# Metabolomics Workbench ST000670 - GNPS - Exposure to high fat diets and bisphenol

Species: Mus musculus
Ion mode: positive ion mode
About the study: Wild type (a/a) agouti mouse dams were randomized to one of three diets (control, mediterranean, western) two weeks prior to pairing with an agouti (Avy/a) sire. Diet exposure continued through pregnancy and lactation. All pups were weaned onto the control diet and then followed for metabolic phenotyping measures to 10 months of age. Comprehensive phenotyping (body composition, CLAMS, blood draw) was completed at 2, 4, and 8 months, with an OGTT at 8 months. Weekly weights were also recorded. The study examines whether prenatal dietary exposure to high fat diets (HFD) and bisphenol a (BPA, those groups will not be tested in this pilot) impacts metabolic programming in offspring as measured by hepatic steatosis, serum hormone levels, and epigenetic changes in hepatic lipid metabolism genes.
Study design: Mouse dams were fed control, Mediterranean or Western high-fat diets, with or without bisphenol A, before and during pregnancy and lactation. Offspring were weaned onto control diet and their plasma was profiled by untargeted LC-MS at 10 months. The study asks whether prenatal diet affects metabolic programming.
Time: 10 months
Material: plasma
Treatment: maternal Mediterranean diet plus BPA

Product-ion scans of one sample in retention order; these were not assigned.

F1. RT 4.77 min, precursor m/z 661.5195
645.2974 100
661.5292 38
184.0727 28
625.3185 12
643.2884 4
511.1882 3
623.3112 3
513.1957 3
512.1857 2
569.2594 2

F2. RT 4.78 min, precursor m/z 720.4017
710.4171 100
720.4116 95
621.3100 14
100.1129 8
661.5256 2
693.4052 2

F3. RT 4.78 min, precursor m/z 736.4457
720.4111 100
736.4479 35
720.2790 33
710.4190 28
116.1435 26
621.3080 22
623.3165 5
720.5760 4
710.4670 3
676.4131 3

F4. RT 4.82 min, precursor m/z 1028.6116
621.3099 100
638.3356 33
1028.6138 10
565.2472 7
623.3153 4
509.1837 4

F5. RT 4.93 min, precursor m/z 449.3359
413.2675 100
59.0623 26
449.3380 13
301.1420 5

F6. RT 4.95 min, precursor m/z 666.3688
666.3694 100
621.3108 39
643.2938 33
565.2482 4
509.1849 4
626.4135 2
649.3311 1

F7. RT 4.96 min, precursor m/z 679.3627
679.3655 100
666.3685 27
59.0627 16
621.3124 16
565.2498 2
619.1899 1
509.1890 1
643.2938 1
433.1569 1
618.1857 1

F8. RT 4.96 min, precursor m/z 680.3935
59.0623 100
621.3159 33
666.3683 25
60.0817 7
663.4613 7
565.2465 7
60.0663 6
619.1739 6
678.1924 5
618.1730 4

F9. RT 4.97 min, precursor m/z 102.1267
102.1277 100
60.0460 76
60.0825 29
53.0031 3
58.0661 2
59.9019 2

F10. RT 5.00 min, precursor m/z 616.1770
616.1750 100
417.1580 22
521.1977 15
557.1650 10
458.4219 5
361.0966 3
478.3846 3
305.0292 2
165.0349 2
614.1988 1

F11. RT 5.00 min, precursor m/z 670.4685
616.1769 100
670.4679 47
557.1597 19
625.4149 10
417.1592 9
616.4256 7
521.1971 6
385.2976 3
458.4162 3
505.3600 2

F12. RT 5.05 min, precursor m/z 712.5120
712.5143 100
683.4654 86
608.4669 19
652.1384 18
643.2930 14
623.3150 12
683.2163 7
683.3795 5
88.1123 5
630.4398 5

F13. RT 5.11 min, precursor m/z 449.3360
59.0625 100
449.3362 43
428.3904 41
446.3794 23
413.2653 23
425.3381 12
446.4136 8
59.0833 4
426.3823 4
165.0953 4

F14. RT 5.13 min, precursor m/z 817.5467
817.5486 100
675.5422 70
688.3943 44
184.0730 37
744.4557 18
632.3317 18
219.1739 17
800.5200 10
576.2703 8
470.2297 7

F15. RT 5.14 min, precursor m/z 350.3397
350.3412 100
279.0945 33
219.0552 28
149.0229 15
195.0510 12
195.0188 11
279.1759 9
205.0830 5
237.1005 5
173.0559 4

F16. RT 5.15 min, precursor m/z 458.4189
458.4204 100
325.3091 14
174.1482 10
445.3678 5
156.1371 4
393.3322 2
445.2419 2
445.2759 1
423.3810 1
417.3705 1

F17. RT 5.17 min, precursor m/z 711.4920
711.4960 100
59.0620 11
490.3946 9
651.1412 8
478.3864 8
458.4217 4
490.3055 3
490.2466 3
490.4207 2
420.1710 2

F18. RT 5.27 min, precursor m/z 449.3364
352.3571 100
59.0620 62
449.3384 28
352.2325 2

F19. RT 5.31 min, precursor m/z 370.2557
353.3399 100
262.2494 68
180.9566 51
216.9809 46
198.9692 41
118.9180 35
88.1138 24
283.9526 23
262.2766 22
317.2097 19

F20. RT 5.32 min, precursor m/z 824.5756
824.5731 100
184.0721 10
806.5623 8
821.8624 1
429.2433 1
641.5046 1
624.5043 1
765.5016 1
587.3267 1
765.4438 1

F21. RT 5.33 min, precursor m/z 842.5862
842.5886 100
824.5098 46
824.5748 43
184.0727 14
806.5734 5
784.5741 2
783.4498 1
641.5040 1
662.4356 1

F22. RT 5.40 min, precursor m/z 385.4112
366.3736 100
340.3559 62
349.3475 17
385.4136 13
331.3352 8
368.3782 7
59.0636 4
268.2647 3
368.2731 3
366.2081 3

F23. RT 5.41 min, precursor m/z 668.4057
623.3530 100
651.3807 79
595.3179 40
668.4023 19
539.2546 11
159.0789 10
253.1213 7
622.3550 5
215.1439 4
271.2067 4

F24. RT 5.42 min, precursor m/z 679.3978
679.3992 100
653.4415 70
670.4673 20
340.3571 17
59.0616 9
621.3527 4
519.3704 3
119.0865 3
385.2966 2
619.1863 2

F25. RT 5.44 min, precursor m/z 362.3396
362.3379 100
237.0958 4
165.0779 1

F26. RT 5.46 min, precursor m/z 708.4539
701.5571 100
184.0721 44
708.4465 21
88.1121 6
675.4193 4
621.3469 2

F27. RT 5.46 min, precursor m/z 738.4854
701.5599 100
708.4307 95
738.4882 44
621.3476 10
184.0735 7
88.1125 6
683.5468 4
675.4070 4
708.5579 4
708.5013 4

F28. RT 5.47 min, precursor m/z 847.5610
847.5602 100
772.5510 53
758.5692 25
830.5292 18
552.3416 18
770.5098 16
219.1729 12
184.0722 7
787.5123 4
718.4132 4

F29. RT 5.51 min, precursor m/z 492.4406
469.3649 100
429.3717 20
492.4402 17
102.1280 5
447.3458 3
165.0898 2

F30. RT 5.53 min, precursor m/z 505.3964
59.0622 100
505.4005 69
433.3682 24
470.3670 7
487.3944 5
433.4007 5
163.1599 4
307.3056 4
503.7754 4
503.8302 3

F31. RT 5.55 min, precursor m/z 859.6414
804.5531 100
413.2663 88
859.6365 35
469.3645 13
184.0731 11
469.3312 7
804.2690 3

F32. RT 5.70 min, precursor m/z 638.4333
551.3292 100
439.2033 67
495.2654 50
621.3110 48
638.4301 36
383.1413 29
88.1125 14
327.0790 13
568.3536 10
509.1878 9

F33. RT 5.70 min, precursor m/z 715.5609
184.0733 100
621.3116 91
551.3309 81
638.4313 75
439.2016 60
495.2686 41
383.1416 30
565.2487 25
638.3415 25
509.1810 18

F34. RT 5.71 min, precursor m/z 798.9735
784.5778 100
752.5211 64
219.1744 40
184.0728 22
693.4410 10
391.2855 9
569.4518 8
715.5844 7
149.0232 4
279.1541 3

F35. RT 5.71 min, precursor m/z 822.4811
822.4832 100
804.5533 39
184.0736 14
220.1778 4
219.1746 4
221.1812 2
621.4830 1
745.4736 1

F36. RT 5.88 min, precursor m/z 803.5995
803.6038 100
780.5536 71
184.0725 51
219.1734 3
620.4697 3
744.4648 3
220.1765 2

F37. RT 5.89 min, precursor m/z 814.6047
756.5522 100
804.5512 68
814.6026 28
184.0719 28
806.5677 8
603.5315 4

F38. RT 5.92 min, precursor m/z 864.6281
806.5696 100
864.6213 18
184.0729 10
725.5539 9
666.4810 4
542.4899 3

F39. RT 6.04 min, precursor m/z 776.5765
744.5529 100
776.5790 92
184.0732 54
604.5319 2

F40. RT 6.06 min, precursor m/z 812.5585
785.5787 100
627.5347 84
184.0732 20
629.5106 8
341.3044 7
753.4962 7
185.0771 6
186.0780 4
752.5753 4
725.5517 3

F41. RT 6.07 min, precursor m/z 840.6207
782.5708 100
818.5682 31
840.6160 20
184.0731 18
781.4752 4
657.4824 3

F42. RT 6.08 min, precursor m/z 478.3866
359.0294 100
88.1127 94
445.1196 74
429.0905 55
478.3902 40
462.1460 33
342.9973 16
167.0548 11
419.0835 9
225.0445 6

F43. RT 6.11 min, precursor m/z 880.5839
880.5801 100
854.5677 50
184.0727 10
671.5009 10
795.4931 9
821.4977 4
697.5078 3
820.5070 1
696.5063 1

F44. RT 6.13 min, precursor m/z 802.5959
802.5930 100
794.5684 77
184.0730 32
219.1740 7
782.5693 4
220.1772 3
785.5275 2
619.4631 2
744.5532 2
743.4653 2

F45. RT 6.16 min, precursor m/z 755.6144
184.0729 100
732.5511 83
124.9983 3

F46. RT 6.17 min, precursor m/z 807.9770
184.0724 100
185.0751 34
804.9860 11
124.9995 9
184.9598 4
186.0770 4
86.0974 4
805.9813 2
770.5630 2

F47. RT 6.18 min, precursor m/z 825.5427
809.5775 100
184.0730 34
185.0761 12
186.0775 7
478.3293 3
808.5744 2
550.3281 2

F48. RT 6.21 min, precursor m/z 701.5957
683.5640 100
521.5115 39
264.2681 34
265.2712 21
520.5079 13
682.5599 12
503.5005 10
539.5206 5
502.4966 4
282.2783 3

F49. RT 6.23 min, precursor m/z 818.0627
808.5743 100
184.0729 49
185.0755 11
807.5634 4
804.5495 4
782.5651 4
186.0769 4
759.5738 3
806.5593 3
629.5488 3

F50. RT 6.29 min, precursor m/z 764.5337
579.5341 100
764.5317 93
623.5030 66
184.0727 15
758.5669 9

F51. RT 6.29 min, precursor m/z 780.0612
759.5715 100
579.5347 99
184.0730 76
758.5677 71
623.5025 68
764.5323 55
760.5754 52
721.4769 30
597.4834 23
185.0756 9

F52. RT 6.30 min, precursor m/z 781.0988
184.0727 100
758.5673 91
759.5693 77
760.5754 55
721.4736 41
597.4838 38
722.4786 36
598.4893 22
761.5800 11
575.5041 11

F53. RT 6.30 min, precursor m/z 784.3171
184.0730 100
185.0761 35
186.0777 12
782.0582 7
124.9994 4

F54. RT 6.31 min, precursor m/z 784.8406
184.0732 100
185.0762 38
186.0777 15
782.0620 7
124.9995 3

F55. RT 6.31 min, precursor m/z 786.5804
786.5837 100
184.0732 23
784.5743 17
185.0762 9
186.0773 6
187.0805 1
124.9997 1

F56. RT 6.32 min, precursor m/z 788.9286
786.5818 100
184.0724 13
185.0765 4
186.0769 3

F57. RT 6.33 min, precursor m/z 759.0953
184.0729 100
185.0751 18
124.9999 11
757.1393 6
184.9601 6
756.1396 5
86.0976 5
496.3390 3
184.8638 3
184.8506 2

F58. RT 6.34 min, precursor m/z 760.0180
184.0728 100
185.0756 30
124.9998 7
757.1368 5
186.0772 4
86.0976 3
184.9601 3

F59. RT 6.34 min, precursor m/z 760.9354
184.0731 100
185.0762 38
186.0778 16
758.1352 5
124.9997 4

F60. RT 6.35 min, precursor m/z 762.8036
184.0731 100
185.0762 40
186.0777 40
187.0804 9
760.5768 4
